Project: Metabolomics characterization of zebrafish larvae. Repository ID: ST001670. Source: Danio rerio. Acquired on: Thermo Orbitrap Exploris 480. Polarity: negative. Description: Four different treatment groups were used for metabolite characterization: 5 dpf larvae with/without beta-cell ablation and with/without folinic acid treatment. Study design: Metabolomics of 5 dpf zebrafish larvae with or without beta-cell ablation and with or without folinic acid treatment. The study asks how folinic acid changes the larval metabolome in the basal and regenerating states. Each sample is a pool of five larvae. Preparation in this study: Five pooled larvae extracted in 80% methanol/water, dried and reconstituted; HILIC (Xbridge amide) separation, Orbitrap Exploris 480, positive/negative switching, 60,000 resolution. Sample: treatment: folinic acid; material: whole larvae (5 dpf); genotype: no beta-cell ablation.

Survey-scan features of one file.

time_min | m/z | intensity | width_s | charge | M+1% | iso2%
7.56 | 246.489 | 1.2e5 | 5 | - | - | -
7.56 | 564.952 | 1.0e5 | 5 | - | - | -
7.56 | 329.010 | 8.9e4 | 4 | - | - | -
7.56 | 355.088 | 8.4e4 | 4 | - | - | -
7.56 | 288.051 | 8.3e4 | 3 | - | - | -
7.56 | 265.995 | 7.6e4 | 5 | - | - | -
7.56 | 111.020 | 7.5e4 | 96 | - | - | -
7.56 | 119.017 | 7.2e4 | 8 | - | - | -
7.56 | 146.082 | 6.6e4 | 5 | - | - | -
7.56 | 175.025 | 6.5e4 | 14 | - | - | -
7.57 | 318.965 | 1.4e5 | 5 | - | - | -
7.57 | 281.480 | 1.4e5 | 5 | 2 | 24 | -
7.57 | 307.981 | 1.3e5 | 5 | - | - | -
7.57 | 199.988 | 6.1e4 | 9 | - | - | -
7.58 | 272.973 | 1.2e5 | 5 | 2 | 39 | -
7.58 | 886.519 | 6.2e4 | 4 | - | - | -
7.59 | 287.125 | 4.8e5 | 4 | 1 | 15 | -
7.59 | 341.076 | 3.9e5 | 4 | - | - | -
7.59 | 402.011 | 2.5e5 | 6 | 1 | 13 | -
7.59 | 112.986 | 1.8e5 | 22 | - | - | -
7.59 | 885.903 | 1.6e5 | 7 | - | - | -
7.59 | 116.047 | 1.2e5 | 5 | - | - | -
7.59 | 885.824 | 1.2e5 | 5 | - | - | -
7.59 | 240.485 | 8.5e4 | 4 | - | - | -
7.59 | 334.436 | 7.8e4 | 9 | - | - | -
7.59 | 287.491 | 6.1e4 | 4 | - | - | -
7.60 | 237.989 | 6.0e5 | 6 | - | - | -
7.60 | 886.136 | 1.8e5 | 8 | - | - | -
7.60 | 810.309 | 1.6e5 | 5 | 2 | 122 | -
7.60 | 486.221 | 1.5e5 | 3 | - | - | -
7.60 | 289.115 | 1.0e5 | 5 | - | - | -
7.60 | 513.315 | 1.0e5 | 5 | - | - | -
7.60 | 809.808 | 9.3e4 | 5 | - | - | -
7.60 | 226.128 | 9.2e4 | 4 | - | - | -
7.60 | 149.072 | 8.6e4 | 4 | - | - | -
7.60 | 195.114 | 8.2e4 | 5 | - | - | -
7.60 | 96.966 | 7.7e4 | 14 | - | - | -
7.60 | 281.031 | 6.7e4 | 5 | - | - | -
7.60 | 333.985 | 6.1e4 | 4 | - | - | -
7.60 | 219.978 | 5.9e4 | 3 | - | - | -
7.62 | 191.030 | 1.6e5 | 10 | - | - | -
7.62 | 256.902 | 8.6e4 | 12 | - | - | -
7.62 | 199.021 | 5.5e4 | 5 | - | - | -
7.63 | 271.473 | 2.1e5 | 5 | 2 | 17 | -
7.63 | 301.484 | 1.8e5 | 5 | - | - | -
7.63 | 217.989 | 1.1e5 | 7 | - | - | -
7.63 | 278.983 | 1.1e5 | 5 | - | - | -
7.63 | 292.976 | 7.9e4 | 7 | - | - | -
7.63 | 308.991 | 6.9e4 | 4 | - | - | -
7.63 | 112.015 | 6.2e4 | 18 | - | - | -
7.64 | 88.988 | 5.4e5 | 3 | - | - | -
7.64 | 123.061 | 4.6e5 | 4 | - | - | -
7.64 | 216.028 | 1.8e5 | 5 | - | - | -
7.64 | 457.036 | 1.2e5 | 7 | - | - | -
7.64 | 170.013 | 9.3e4 | 6 | - | - | -
7.64 | 232.014 | 7.7e4 | 5 | - | - | -
7.64 | 536.000 | 6.5e4 | 9 | - | - | -
7.64 | 303.095 | 6.1e4 | 7 | - | - | -
7.65 | 111.009 | 5.4e5 | 9 | - | - | -
7.65 | 102.056 | 5.1e5 | 4 | - | - | -
7.65 | 196.037 | 4.5e5 | 20 | - | - | -
7.65 | 442.017 | 3.8e5 | 6 | 1 | 14 | -
7.65 | 77.029 | 3.2e5 | 5 | - | - | -
7.65 | 331.128 | 3.0e5 | 4 | - | - | -
7.65 | 173.009 | 2.4e5 | 23 | - | - | -
7.65 | 120.032 | 1.9e5 | 3 | - | - | -
7.65 | 102.020 | 1.7e5 | 13 | - | - | -
7.65 | 375.153 | 1.3e5 | 5 | - | - | -
7.65 | 280.088 | 1.3e5 | 3 | - | - | -
7.65 | 397.115 | 1.2e5 | 4 | - | - | -
7.65 | 320.462 | 9.6e4 | 7 | - | - | -
7.65 | 381.042 | 9.0e4 | 4 | - | - | -
7.65 | 180.104 | 6.7e4 | 3 | - | - | -
7.65 | 452.049 | 6.6e4 | 3 | - | - | -
7.65 | 287.065 | 6.1e4 | 4 | - | - | -
7.65 | 156.028 | 5.8e4 | 4 | - | - | -
7.65 | 103.004 | 5.8e4 | 16 | - | - | -
7.65 | 216.036 | 5.5e4 | 5 | - | - | -
7.66 | 180.095 | 4.2e5 | 4 | - | - | -
7.66 | 189.088 | 2.8e5 | 5 | - | - | -
7.66 | 181.107 | 2.6e5 | 4 | - | - | -
7.66 | 893.844 | 2.6e5 | 3 | 2 | 166 | -
7.66 | 537.002 | 2.3e5 | 7 | - | - | -
7.66 | 365.134 | 2.3e5 | 5 | - | - | -
7.66 | 460.167 | 1.8e5 | 5 | 1 | 24 | -
7.66 | 294.077 | 8.6e4 | 4 | - | - | -
7.66 | 195.033 | 8.4e4 | 16 | - | - | -
7.66 | 452.121 | 7.9e4 | 4 | - | - | -
7.66 | 389.168 | 7.6e4 | 5 | - | - | -
7.66 | 457.131 | 6.8e4 | 5 | - | - | -
7.66 | 179.092 | 6.3e4 | 4 | - | - | -
7.66 | 171.078 | 5.9e4 | 5 | - | - | -
7.67 | 164.039 | 3.5e5 | 6 | - | - | -
7.67 | 416.141 | 3.3e5 | 4 | - | - | -
7.67 | 518.143 | 3.1e5 | 6 | - | - | -
7.67 | 431.104 | 2.8e5 | 5 | 1 | 20 | -
7.67 | 402.164 | 2.8e5 | 4 | - | - | -
7.67 | 482.128 | 2.0e5 | 5 | 1 | 22 | -
7.67 | 423.549 | 1.4e5 | 6 | - | - | -
7.67 | 537.063 | 1.3e5 | 4 | - | - | -
7.67 | 514.117 | 1.3e5 | 3 | - | - | -
7.67 | 530.112 | 9.7e4 | 4 | - | - | -
7.67 | 175.072 | 9.1e4 | 5 | - | - | -
7.67 | 892.841 | 8.2e4 | 4 | 2 | 164 | -
7.67 | 524.227 | 7.7e4 | 3 | - | - | -
7.67 | 517.063 | 7.4e4 | 3 | - | - | -
7.67 | 517.140 | 6.5e4 | 3 | - | - | -
7.67 | 431.546 | 6.0e4 | 4 | - | - | -
7.67 | 364.131 | 5.6e4 | 4 | - | - | -
7.68 | 132.030 | 1.6e5 | 9 | - | - | -
7.68 | 191.011 | 7.8e4 | 9 | - | - | -
7.68 | 233.155 | 5.8e4 | 77 | - | - | -
7.70 | 377.086 | 1.1e5 | 6 | - | - | -
7.70 | 445.156 | 6.4e4 | 5 | - | - | -
7.70 | 257.091 | 6.3e4 | 3 | - | - | -
7.71 | 146.059 | 2.1e5 | 5 | - | - | -
7.71 | 286.081 | 2.0e5 | 5 | - | - | -
7.71 | 313.113 | 1.8e5 | 5 | - | - | -
7.71 | 494.189 | 1.7e5 | 4 | - | - | -
7.71 | 250.050 | 1.6e5 | 7 | - | - | -
7.71 | 408.206 | 1.5e5 | 5 | - | - | -
7.71 | 298.142 | 7.0e4 | 3 | - | - | -
7.71 | 229.060 | 6.9e4 | 8 | - | - | -
7.71 | 101.072 | 6.4e4 | 6 | - | - | -
7.71 | 332.104 | 6.2e4 | 3 | - | - | -
7.71 | 171.103 | 6.1e4 | 101 | - | - | -
7.71 | 584.196 | 5.7e4 | 3 | - | - | -
7.72 | 291.131 | 5.1e5 | 5 | 1 | 10 | -
7.72 | 128.035 | 4.9e5 | 7 | - | - | -
7.72 | 151.069 | 2.7e5 | 6 | - | - | -
7.72 | 438.105 | 2.4e5 | 5 | - | - | -
7.72 | 125.036 | 1.8e5 | 6 | - | - | -
7.72 | 556.165 | 1.7e5 | 4 | - | - | -
7.72 | 134.062 | 1.5e5 | 6 | - | - | -
7.72 | 182.059 | 1.2e5 | 5 | - | - | -
7.72 | 642.092 | 1.2e5 | 98 | - | - | -
7.72 | 336.510 | 1.1e5 | 6 | 2 | 43 | -
7.72 | 323.078 | 9.2e4 | 4 | - | - | -
7.72 | 622.151 | 7.1e4 | 4 | - | - | -
7.72 | 437.102 | 5.7e4 | 5 | - | - | -
7.72 | 287.074 | 5.4e4 | 5 | - | - | -
7.73 | 280.036 | 6.1e5 | 7 | 1 | 8 | -
7.73 | 109.041 | 3.0e5 | 5 | - | - | -
7.73 | 265.021 | 1.4e5 | 7 | - | - | -
7.73 | 312.026 | 1.3e5 | 5 | - | - | -
7.73 | 220.063 | 1.2e5 | 4 | - | - | -
7.73 | 329.087 | 1.1e5 | 5 | - | - | -
7.73 | 403.195 | 1.0e5 | 5 | - | - | -
7.73 | 280.995 | 9.2e4 | 7 | - | - | -
7.73 | 378.013 | 7.7e4 | 4 | - | - | -
7.73 | 151.076 | 7.5e4 | 5 | - | - | -
7.73 | 373.209 | 7.4e4 | 5 | - | - | -
7.73 | 303.051 | 6.4e4 | 6 | - | - | -
7.73 | 335.139 | 6.3e4 | 5 | - | - | -
7.74 | 446.151 | 2.0e5 | 4 | - | - | -
7.74 | 255.139 | 1.1e5 | 5 | - | - | -
7.75 | 211.109 | 6.8e4 | 3 | - | - | -
7.75 | 213.049 | 6.7e4 | 11 | - | - | -
7.75 | 256.130 | 6.0e4 | 5 | - | - | -
7.76 | 287.101 | 3.4e5 | 5 | - | - | -
7.76 | 108.042 | 1.5e5 | 5 | - | - | -
7.76 | 272.086 | 7.1e4 | 5 | - | - | -
7.76 | 186.038 | 6.3e4 | 7 | - | - | -
7.77 | 265.056 | 2.4e5 | 7 | - | - | -
7.77 | 639.263 | 7.2e4 | 5 | - | - | -
7.77 | 135.042 | 6.7e4 | 21 | - | - | -
7.77 | 72.009 | 6.2e4 | 8 | - | - | -
7.79 | 234.914 | 9.1e4 | 5 | - | - | -
7.79 | 161.057 | 8.2e4 | 5 | - | - | -
7.79 | 677.777 | 7.9e4 | 6 | - | - | -
7.79 | 837.848 | 7.5e4 | 7 | 2 | 132 | -
7.79 | 312.891 | 6.3e4 | 5 | - | - | -
7.79 | 257.070 | 5.7e4 | 7 | - | - | -
7.80 | 174.088 | 4.2e5 | 6 | 1 | 7 | -
7.80 | 648.268 | 3.6e5 | 6 | 1 | 12 | -
7.80 | 202.012 | 2.9e5 | 7 | - | - | -
7.80 | 229.023 | 2.8e5 | 7 | - | - | -
7.80 | 120.032 | 2.7e5 | 9 | - | - | -
7.80 | 137.054 | 2.3e5 | 7 | - | - | -
7.80 | 647.766 | 2.2e5 | 5 | 1 | 15 | -
7.80 | 374.075 | 2.1e5 | 5 | - | - | -
7.80 | 678.279 | 1.4e5 | 6 | - | - | -
7.80 | 113.036 | 1.2e5 | 7 | - | - | -
7.80 | 275.094 | 1.0e5 | 7 | - | - | -
7.80 | 647.265 | 9.9e4 | 6 | - | - | -
7.80 | 272.065 | 9.3e4 | 6 | - | - | -
7.80 | 314.112 | 8.8e4 | 6 | - | - | -
7.80 | 697.256 | 7.5e4 | 5 | - | - | -
7.80 | 223.994 | 7.4e4 | 5 | - | - | -
7.80 | 670.770 | 5.3e4 | 5 | 2 | 127 | -
7.82 | 342.120 | 1.8e5 | 5 | 1 | 16 | -
7.82 | 114.020 | 8.0e4 | 12 | - | - | -
7.82 | 646.763 | 5.4e4 | 7 | - | - | -
7.83 | 761.813 | 2.5e5 | 7 | 1 | 24 | -
7.83 | 222.062 | 2.3e5 | 5 | - | - | -
7.83 | 239.077 | 1.7e5 | 5 | - | - | -
7.83 | 761.312 | 1.2e5 | 6 | - | - | -
7.83 | 384.099 | 9.3e4 | 7 | - | - | -
7.83 | 784.326 | 7.9e4 | 4 | 2 | 85 | -
7.83 | 722.798 | 7.0e4 | 6 | - | - | -
